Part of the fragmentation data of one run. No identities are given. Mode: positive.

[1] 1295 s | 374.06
118.96 3
130.90 2
132.79 3
138.83 9
139.89 5
144.98 4
146.96 3
158.90 4
171.01 8
172.97 2
178.98 3
184.97 12
192.85 5
218.07 3
218.88 4
220.15 3
227.00 6
260.98 11
274.09 4
290.01 9
342.04 100
374.20 9

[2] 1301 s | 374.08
130.86 2
138.85 7
139.93 5
142.92 3
144.96 6
146.93 3
151.08 2
158.91 6
170.86 3
178.87 2
185.03 12
192.68 4
199.05 3
217.89 3
218.96 5
219.92 3
227.05 9
233.98 3
260.93 9
290.00 17
342.03 100
374.12 11

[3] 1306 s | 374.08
118.90 2
131.05 3
132.80 3
138.85 8
139.91 5
142.91 3
144.96 6
157.02 3
159.00 5
170.90 4
184.94 11
192.87 7
198.91 2
217.95 4
218.97 3
227.01 6
259.90 2
260.90 12
274.11 4
290.03 13
342.05 100
374.15 11

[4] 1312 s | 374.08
118.86 3
130.94 2
132.90 3
136.92 3
138.88 6
142.92 4
144.90 4
146.91 4
151.02 2
158.86 3
160.85 3
171.04 6
185.06 13
192.95 6
218.90 4
220.03 2
227.00 8
260.98 13
273.89 2
289.97 12
342.04 100
374.09 11

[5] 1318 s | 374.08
118.88 3
131.00 4
138.88 7
139.93 5
144.95 6
146.93 3
150.91 3
158.98 5
160.83 3
170.97 3
178.87 3
180.95 3
185.00 9
192.82 3
217.93 3
218.88 6
226.93 5
260.98 16
274.02 3
290.01 14
342.02 100
374.12 11

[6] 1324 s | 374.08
130.98 3
132.95 3
134.87 2
138.84 7
139.93 3
144.99 5
146.93 2
156.98 2
158.93 6
170.90 4
184.96 10
192.88 6
218.84 4
219.91 4
227.04 4
259.88 3
261.01 14
273.98 3
290.04 12
300.01 2
342.03 100
374.03 10

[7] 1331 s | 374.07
118.82 4
130.90 3
138.79 12
139.95 5
142.95 2
144.99 5
146.91 3
159.05 7
160.90 2
171.00 6
173.03 3
185.01 9
192.71 4
218.07 4
219.02 4
227.04 4
234.12 3
259.98 4
260.95 10
290.04 16
342.06 100
374.15 8

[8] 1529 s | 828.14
371.92 3
389.81 5
404.04 12
459.04 7
498.56 2
547.99 32
550.15 100
593.46 12
629.36 4
645.74 2
691.29 7
692.61 14
701.41 1
713.46 20
720.27 12
760.46 7
781.46 8
799.13 1
809.19 5
810.85 10

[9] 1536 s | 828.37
358.18 13
393.07 11
404.96 15
441.10 4
540.13 4
547.22 1
548.01 23
550.08 100
566.03 4
622.28 2
624.51 10
691.09 7
692.45 21
700.76 4

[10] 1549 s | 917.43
432.88 2
440.67 2
456.92 2
489.26 3
587.15 2
592.22 1
621.13 54
630.85 2
639.22 54
640.56 2
645.54 4
722.43 1
780.63 5
781.60 3
823.44 4
824.07 2
849.48 7
870.22 4
885.96 2
886.87 2
899.18 100
917.13 3

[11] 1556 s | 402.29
133.97 6
158.81 10
159.97 5
166.77 14
174.01 5
184.70 7
186.79 9
191.04 9
198.00 6
212.91 18
214.01 8
220.30 11
226.53 8
262.56 5
265.66 14
288.88 25
290.13 7
301.83 10
370.03 100
371.01 33
388.08 6
402.20 11

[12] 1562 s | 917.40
428.54 3
508.19 2
520.12 3
575.61 2
577.11 6
621.07 83
622.18 7
636.76 12
638.00 4
639.13 51
645.34 9
673.21 7
684.30 4
703.15 7
781.45 8
806.93 2
823.07 4
824.13 6
848.21 4
899.22 100
902.57 2
917.31 2

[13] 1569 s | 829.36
388.06 3
404.91 6
440.17 3
457.17 3
488.49 10
492.97 2
498.49 2
504.33 2
548.25 7
549.62 30
550.25 100
551.10 28
623.54 10
624.49 2
637.50 1
638.33 2
692.49 16
702.49 3
760.47 11
770.40 3
780.86 26
810.77 4

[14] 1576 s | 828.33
291.77 6
351.71 3
372.51 15
407.12 9
436.58 8
487.24 6
488.74 5
515.12 4
547.98 36
549.74 100
550.37 39
556.60 5
585.71 27
594.70 9
691.42 7
696.25 7
702.87 7
753.10 8
760.23 14
769.04 21
789.69 21
809.16 6

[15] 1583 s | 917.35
498.74 2
534.06 2
589.07 2
592.58 3
621.07 65
639.08 56
640.10 1
649.66 2
661.09 2
673.81 2
713.50 3
744.99 2
760.14 1
781.47 2
848.35 3
849.79 5
857.49 4
870.30 1
885.26 2
898.38 4
899.20 100
900.36 3

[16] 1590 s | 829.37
374.24 8
386.34 2
390.87 6
404.10 5
429.64 7
498.46 6
548.08 5
549.05 11
550.08 100
551.06 31
553.24 3
557.34 7
624.41 16
692.42 7
760.57 16
761.50 8
792.88 11
796.62 4
810.77 1

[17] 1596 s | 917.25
561.02 3
565.07 3
579.08 1
589.20 4
590.11 2
593.04 4
606.39 2
621.09 84
636.75 2
638.25 1
639.10 49
673.35 1
781.48 4
803.44 3
804.66 1
847.85 2
856.99 3
869.30 1
870.39 3
885.34 8
899.26 100
917.15 1

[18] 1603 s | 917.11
410.54 2
442.00 5
458.99 1
561.18 2
578.34 6
589.25 3
591.18 3
592.18 2
621.01 100
624.02 3
637.43 5
638.07 6
639.13 53
655.29 1
673.43 2
687.30 3
804.78 3
807.05 2
847.97 4
885.87 1
899.23 88
917.25 7

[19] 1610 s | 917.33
370.71 2
526.38 2
545.17 1
561.19 2
578.02 3
588.96 1
605.13 3
610.28 2
621.07 82
637.99 7
639.06 41
673.70 11
689.11 2
711.70 2
751.42 1
780.30 2
781.55 1
804.72 2
849.22 2
870.54 6
899.21 100
917.43 2

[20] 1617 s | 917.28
341.20 2
447.33 1
508.38 1
517.80 1
564.22 1
577.14 5
590.08 2
604.89 2
621.04 77
622.85 1
637.07 2
638.29 5
639.13 45
643.18 1
644.65 3
669.69 3
742.19 2
781.36 1
870.35 6
899.23 100
902.11 4
917.18 3

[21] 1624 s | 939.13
444.81 2
530.40 3
552.09 2
559.17 3
581.46 3
585.05 5
591.90 2
617.15 3
625.09 4
628.90 3
643.14 15
658.89 8
660.11 4
661.03 100
662.11 3
684.97 2
698.94 2
763.35 2
895.15 2
897.44 2
920.94 3
939.37 18

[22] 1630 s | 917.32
502.12 1
590.66 1
593.79 5
605.12 2
621.12 96
622.23 2
636.88 3
638.14 8
639.12 45
669.83 2
721.58 1
780.41 4
803.36 1
808.57 1
849.03 3
850.65 2
855.70 1
870.14 2
885.47 3
887.17 2
899.19 100
917.29 6

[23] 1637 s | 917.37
508.54 2
561.03 2
575.51 1
589.95 2
604.97 6
620.26 2
621.10 69
637.09 2
638.24 3
639.20 32
640.17 4
713.79 1
780.47 3
781.25 1
806.01 1
807.08 4
849.26 5
870.18 3
899.25 100

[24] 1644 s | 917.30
384.71 1
499.53 1
544.56 1
578.29 2
587.47 1
607.11 2
621.10 68
636.91 4
638.10 3
639.06 28
645.56 1
655.32 2
671.76 2
713.32 5
730.09 2
780.66 3
849.09 4
869.33 2
884.55 2
887.33 3
899.17 100
917.17 2

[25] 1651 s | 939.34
567.03 10
568.06 2
574.34 1
580.11 1
584.89 4
589.50 1
598.66 2
599.32 1
610.79 1
617.23 6
618.02 2
623.56 2
628.05 1
642.23 1
643.01 13
643.89 2
660.06 2
661.01 100
661.99 12
802.16 1
896.56 1
939.31 43

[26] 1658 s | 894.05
316.96 8
392.18 2
417.55 4
423.23 3
447.68 2
513.54 3
539.20 37
540.23 30
542.85 5
562.45 5
570.05 9
579.78 9
613.80 8
615.08 100
615.94 34
616.99 10
700.09 6
718.70 2
758.78 6
790.40 2
824.85 5
894.43 3

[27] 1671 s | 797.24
356.17 1
371.94 5
388.02 16
390.02 2
404.17 1
456.45 3
532.43 2
585.01 1
608.94 3
660.55 2
661.58 1
721.02 2
728.32 1
729.26 1
763.14 100
764.99 2
767.23 1
779.20 20

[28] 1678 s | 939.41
466.55 2
567.13 15
568.21 5
581.11 2
582.25 5
585.13 6
610.92 2
615.93 2
617.25 9
642.07 3
643.08 11
644.07 5
659.10 4
660.17 5
661.09 100
662.16 19
786.11 2
870.68 4
894.09 3
908.25 2
921.10 5
939.30 44

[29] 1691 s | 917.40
534.15 1
561.01 1
591.02 1
621.08 66
622.97 1
637.10 4
637.99 3
639.12 44
672.86 1
803.45 2
871.31 2
873.39 1
899.21 100
917.34 2

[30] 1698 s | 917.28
561.15 1
607.08 1
621.11 58
637.13 6
638.18 4
639.10 41
849.34 1
867.22 1
870.14 2
871.10 2
899.23 100
917.55 1

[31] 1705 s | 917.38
545.30 1
561.12 2
604.88 1
620.47 4
621.08 60
623.02 1
637.03 5
638.00 3
639.14 35
867.29 2
869.48 2
884.10 2
884.95 1
898.42 1
899.23 100
901.30 1
917.37 7

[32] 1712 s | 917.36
357.58 1
551.22 2
589.63 1
605.15 1
621.11 71
637.08 6
638.04 5
639.15 46
870.31 2
871.27 1
899.20 100
917.30 5

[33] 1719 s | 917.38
561.27 4
578.01 1
579.02 1
590.07 2
590.99 1
621.11 64
637.12 3
638.12 3
639.14 45
870.21 2
899.21 100
917.41 2

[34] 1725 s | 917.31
537.82 1
560.99 1
578.16 1
605.14 1
620.47 4
621.13 67
637.09 7
638.10 6
639.11 49
640.22 1
645.34 1
870.32 2
871.44 1
885.18 1
898.65 2
899.26 100
907.85 1
917.17 3

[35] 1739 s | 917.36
551.17 1
561.02 2
605.02 1
621.12 59
637.08 5
638.28 5
639.16 34
640.05 2
867.76 1
870.31 3
899.20 100
917.31 3

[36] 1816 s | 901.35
531.15 4
591.07 100
622.21 1
623.07 22
841.28 2
842.39 4
868.34 5
869.14 80
901.27 2

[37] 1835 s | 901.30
531.15 3
575.10 1
578.31 1
590.43 1
591.07 100
622.12 2
623.14 24
841.42 1
842.33 2
869.14 77
901.13 1

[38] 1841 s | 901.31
531.18 3
559.08 2
591.07 100
623.11 28
841.28 3
842.20 1
869.13 83

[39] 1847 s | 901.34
531.09 3
559.07 2
574.96 1
590.38 2
591.08 100
621.95 1
623.14 18
841.18 2
842.36 1
869.11 75

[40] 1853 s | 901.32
531.12 4
590.33 1
591.08 100
622.04 1
623.10 24
841.25 2
842.26 2
869.14 81

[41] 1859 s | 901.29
531.17 3
559.09 2
591.06 100
623.10 26
841.36 2
842.33 2
869.12 87
901.35 1

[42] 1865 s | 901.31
531.20 4
559.10 1
591.10 100
622.41 1
623.11 21
841.22 1
842.30 1
868.54 3
869.15 76

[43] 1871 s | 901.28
531.22 5
559.01 1
575.15 1
591.07 100
623.08 23
842.32 2
868.29 2
869.16 79

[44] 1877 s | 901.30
531.15 3
559.10 1
591.08 100
623.09 28
841.20 2
842.36 1
869.16 81

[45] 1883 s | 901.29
531.22 3
558.93 1
591.08 100
623.08 29
869.09 80

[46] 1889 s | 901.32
531.18 3
591.09 100
623.09 30
841.35 2
869.15 84

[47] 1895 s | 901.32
531.26 3
575.04 1
591.06 100
622.05 2
623.10 32
840.99 1
842.35 2
868.26 2
869.15 80

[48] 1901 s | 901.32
531.16 3
559.12 1
575.08 1
591.09 100
622.05 1
623.07 38
841.36 2
842.37 2
869.14 86

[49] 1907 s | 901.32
531.14 4
559.05 2
591.08 100
621.73 2
623.08 41
841.34 2
842.30 2
869.11 84

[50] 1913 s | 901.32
531.05 2
559.04 2
591.10 100
622.11 1
623.11 43
841.40 1
842.35 1
869.12 76

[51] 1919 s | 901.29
515.29 1
531.18 2
559.16 1
591.09 100
621.93 2
623.12 38
842.50 2
869.17 71

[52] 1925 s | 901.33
531.13 4
559.08 2
591.07 100
622.18 3
623.12 43
841.31 1
869.13 66

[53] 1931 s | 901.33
531.19 3
590.33 3
591.11 100
622.26 2
623.11 47
841.26 2
869.13 72

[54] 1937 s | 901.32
531.20 3
559.14 2
591.10 100
621.95 1
623.08 52
841.24 2
842.43 2
869.12 84

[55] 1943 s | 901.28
531.13 5
559.16 1
591.07 100
622.24 4
623.11 64
836.72 1
841.38 2
868.49 2
869.16 71

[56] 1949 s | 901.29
515.17 1
531.05 5
563.06 1
590.50 6
591.11 100
621.81 1
623.14 61
868.54 5
869.18 71

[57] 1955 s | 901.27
531.18 3
559.30 2
575.13 1
591.08 100
622.07 2
623.09 65
842.16 1
869.15 60

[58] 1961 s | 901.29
531.12 4
559.16 2
591.08 100
622.42 6
623.14 72
841.58 3
842.46 2
869.12 72

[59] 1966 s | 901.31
531.15 3
591.07 100
621.94 2
623.10 68
841.29 3
868.53 3
869.15 58

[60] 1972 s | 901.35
531.21 5
559.20 2
591.08 100
622.01 4
623.08 84
841.34 2
842.36 2
868.39 2
869.15 59

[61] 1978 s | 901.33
531.19 4
559.08 2
591.07 100
622.01 2
623.14 92
841.35 2
869.13 64

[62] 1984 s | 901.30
531.13 4
559.18 1
591.07 94
621.93 2
623.09 100
841.24 2
842.47 2
868.35 2
869.14 59

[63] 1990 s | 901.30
531.13 5
559.17 1
563.23 1
575.20 2
590.45 1
591.09 96
622.07 2
623.09 100
841.45 1
842.40 1
869.08 61

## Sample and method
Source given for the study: six distinct collections of cyanobacteria
Acquired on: LCQ Classic
Preparation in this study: Cyanobacterial extracts fractionated into nine fractions by polarity; LC-MS/MS on an LCQ Classic.
Fraction: D
Project: Molecular networking as a dereplication strategy-Figure 3
Accession: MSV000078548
